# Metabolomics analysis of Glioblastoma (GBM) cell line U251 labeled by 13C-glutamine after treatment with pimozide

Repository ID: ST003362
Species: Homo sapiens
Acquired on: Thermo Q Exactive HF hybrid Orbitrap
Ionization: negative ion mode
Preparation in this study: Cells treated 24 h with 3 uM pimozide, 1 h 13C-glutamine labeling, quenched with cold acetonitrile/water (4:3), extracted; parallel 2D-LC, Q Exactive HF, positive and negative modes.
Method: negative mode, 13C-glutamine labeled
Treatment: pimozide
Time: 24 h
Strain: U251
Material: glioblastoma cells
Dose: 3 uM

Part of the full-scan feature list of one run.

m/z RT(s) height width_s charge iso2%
469.054 547 2.4e5 1 - -
147.030 547 3.9e5 2 1 -
165.019 547 6.9e5 2 1 -
356.993 547 2.3e5 2 - -
134.047 547 5.3e5 2 1 -
227.985 547 2.7e5 4 - -
129.019 547 2.6e5 6 - -
244.995 547 2.2e5 3 - -
216.087 547 1.3e6 3 1 -
316.531 547 6.9e5 1 2 -
329.084 547 4.5e5 1 1 -
326.110 547 3.8e5 2 1 23
299.022 547 3.5e5 2 1 13
175.061 547 2.4e5 2 - -
161.046 547 2.2e5 3 - -
144.030 547 2.1e5 3 - -
532.443 547 2.0e5 4 2 -
195.013 548 5.2e5 72 - -
117.019 548 4.6e5 5 1 -
173.045 548 2.0e5 12 - -
469.545 548 1.8e5 2 2 -
208.934 548 1.3e6 57 - -
302.966 548 4.5e5 57 1 -
324.529 548 2.2e5 2 2 -
117.056 548 2.0e5 7 - -
350.071 549 3.2e5 2 1 -
318.060 549 2.6e5 2 1 40
303.050 549 3.9e5 2 - -
286.911 556 3.4e5 56 - -
292.070 560 9.1e5 2 1 31
256.093 560 2.3e5 3 1 -
245.114 562 3.2e5 4 1 -
190.018 563 4.2e5 13 - -
338.036 563 4.6e5 5 1 24
246.074 563 3.9e5 5 - -
248.033 563 2.4e5 5 - -
232.059 563 1.7e6 5 1 -
147.045 563 5.4e5 4 1 -
262.055 563 2.8e5 5 1 22
172.958 564 1.6e6 11 - -
207.049 564 4.9e5 12 - -
260.059 564 4.4e5 5 - -
96.976 564 3.3e5 57 - -
154.947 564 3.0e5 10 - -
232.924 564 2.9e5 21 - -
150.011 564 2.8e5 58 - -
142.982 564 7.6e5 56 - -
156.997 564 2.6e5 55 - -
481.976 564 6.3e5 37 - -
228.980 566 1.2e6 58 - -
176.949 566 3.5e5 54 - -
309.112 567 2.9e5 3 1 -
131.035 571 1.3e6 7 1 -
382.550 575 5.4e5 6 2 -
72.993 579 2.4e5 90 - -
288.908 580 2.3e5 39 - -
277.059 585 6.5e5 3 1 -
279.056 585 2.0e5 3 - -
132.868 587 4.6e5 77 - -
134.865 588 4.6e5 34 - -
304.962 592 4.4e5 57 - -
248.986 592 3.8e5 40 - -
132.953 593 2.2e5 40 - -
306.957 594 3.0e5 39 - -
230.976 596 2.6e5 44 - -
155.874 597 2.0e5 32 - -
144.978 599 6.9e5 98 - -
151.004 601 3.8e5 58 - -
150.007 601 3.7e5 58 - -
210.931 601 8.4e5 39 - -
155.002 601 7.3e5 299 - -
212.927 601 3.5e5 37 - -
392.068 604 6.3e5 2 1 -
286.090 606 1.7e6 4 1 -
146.082 606 8.2e5 4 1 -
300.106 606 6.3e5 4 1 -
88.040 606 5.0e5 4 - -
521.982 606 4.9e5 75 - -
349.114 606 3.1e5 6 - -
460.198 606 3.0e5 3 - -
370.135 606 2.8e5 4 - -
302.064 606 2.6e5 3 - -
388.143 606 2.5e5 5 - -
318.082 606 2.5e5 4 1 -
236.060 606 2.1e5 5 - -
316.083 606 2.2e5 5 - -
348.112 606 1.5e6 6 - -
459.195 606 1.4e6 3 - -
350.107 606 7.6e5 6 - -
281.099 606 6.8e5 6 - -
256.076 607 1.1e6 6 - -
60.016 607 4.3e5 68 - -
408.078 607 2.1e5 6 - -
392.068 610 7.5e5 4 1 36
204.088 615 4.0e5 4 - -
304.962 617 4.3e5 43 - -
132.953 618 2.2e5 39 - -
217.003 618 3.9e5 69 - -
174.956 620 8.2e5 75 - -
212.927 620 3.2e5 38 - -
176.949 621 2.8e5 37 - -
202.987 621 1.5e6 71 1 -
188.972 621 1.8e6 73 1 -
173.006 623 1.9e5 39 - -
155.874 623 2.2e5 40 - -
100.968 625 2.3e5 42 - -
306.958 627 3.0e5 39 - -
211.041 628 7.5e5 42 1 -
172.010 630 2.3e5 40 - -
176.039 631 4.5e5 5 1 5
145.051 632 7.5e5 7 1 -
60.016 633 3.7e5 12 - -
60.016 642 3.7e5 6 - -
210.931 647 9.6e5 121 - -
286.911 647 3.9e5 42 - -
288.908 647 2.5e5 41 - -
208.934 648 1.7e6 121 - -
157.051 648 2.9e5 7 1 -
60.016 648 3.8e5 42 - -
302.966 649 5.0e5 44 - -
259.130 650 3.9e5 3 1 4
271.069 650 3.3e5 3 1 -
332.059 652 2.0e5 2 1 36
181.050 655 2.8e5 3 1 -
202.027 657 2.8e5 44 - -
203.022 657 2.2e5 49 - -
189.007 658 7.7e5 50 1 -
144.999 659 2.4e5 47 - -
159.979 659 2.1e5 51 1 -
201.025 660 1.6e6 51 - -
174.991 660 8.1e5 51 - -
254.997 660 1.9e5 39 - -
173.995 661 8.1e5 53 - -
158.978 661 1.6e6 53 - -
130.957 661 2.5e5 67 - -
160.976 662 2.5e5 51 - -
61.988 665 1.3e6 122 - -
259.130 665 4.6e5 3 1 -
172.831 670 2.0e5 64 1 50
170.833 671 2.8e5 53 - -
191.058 671 2.0e5 4 - -
168.836 673 2.0e5 52 - -
189.077 688 3.7e5 3 1 -
171.066 707 2.1e5 5 1 -
201.077 712 2.3e5 5 1 -
198.041 713 2.3e5 3 1 -
218.103 718 7.1e5 3 1 -
72.993 724 2.8e5 131 - -
60.016 725 4.2e5 51 - -
207.032 725 2.3e5 9 1 23
218.103 728 9.8e5 3 1 -
155.874 729 2.2e5 58 - -
159.066 730 7.1e5 8 1 -
171.066 731 2.7e5 7 1 -
193.017 733 6.6e5 194 - -
207.049 733 8.9e5 5 - -
187.043 733 6.2e5 6 1 -
267.016 733 5.8e5 4 - -
224.989 733 5.7e5 139 - -
227.985 733 4.0e5 5 - -
244.995 733 2.8e5 5 - -
195.013 735 7.5e5 6 - -
96.976 735 3.1e5 14 - -
356.993 735 6.1e5 5 1 -
304.962 735 4.0e5 55 - -
148.011 735 2.3e5 33 - -
279.016 736 3.5e5 5 1 -
151.004 736 5.2e5 82 - -
339.053 736 2.5e5 5 1 -
228.980 736 1.5e6 29 - -
269.012 736 2.4e5 40 1 -
246.990 736 2.2e5 20 - -
150.007 736 4.9e5 82 - -
208.934 740 9.2e5 5 - -
210.931 740 5.6e5 6 - -
211.041 740 4.6e5 6 - -
286.911 740 2.1e5 5 - -
306.957 740 1.9e5 53 - -
299.022 743 1.7e6 19 1 15
356.993 743 6.8e5 8 1 34
339.053 743 3.5e5 43 1 -
262.962 743 2.6e5 6 - -
397.025 744 2.0e5 6 - -
297.026 744 8.0e5 9 - -
267.016 744 3.6e5 10 1 -
279.016 744 3.4e5 10 - -
191.020 744 2.6e5 5 - -
260.965 745 4.0e5 6 1 -
147.030 746 2.1e5 8 - -
248.987 753 2.3e5 35 1 -
157.872 754 2.3e5 18 - -
61.017 754 2.4e5 210 - -
208.934 754 5.3e5 19 - -
248.973 754 3.1e5 6 - -
75.009 755 4.5e5 349 - -
60.016 755 4.4e5 32 - -
155.874 755 3.1e5 18 - -
357.177 755 2.1e5 3 1 -
72.993 765 2.1e5 12 - -
182.988 771 3.7e5 57 - -
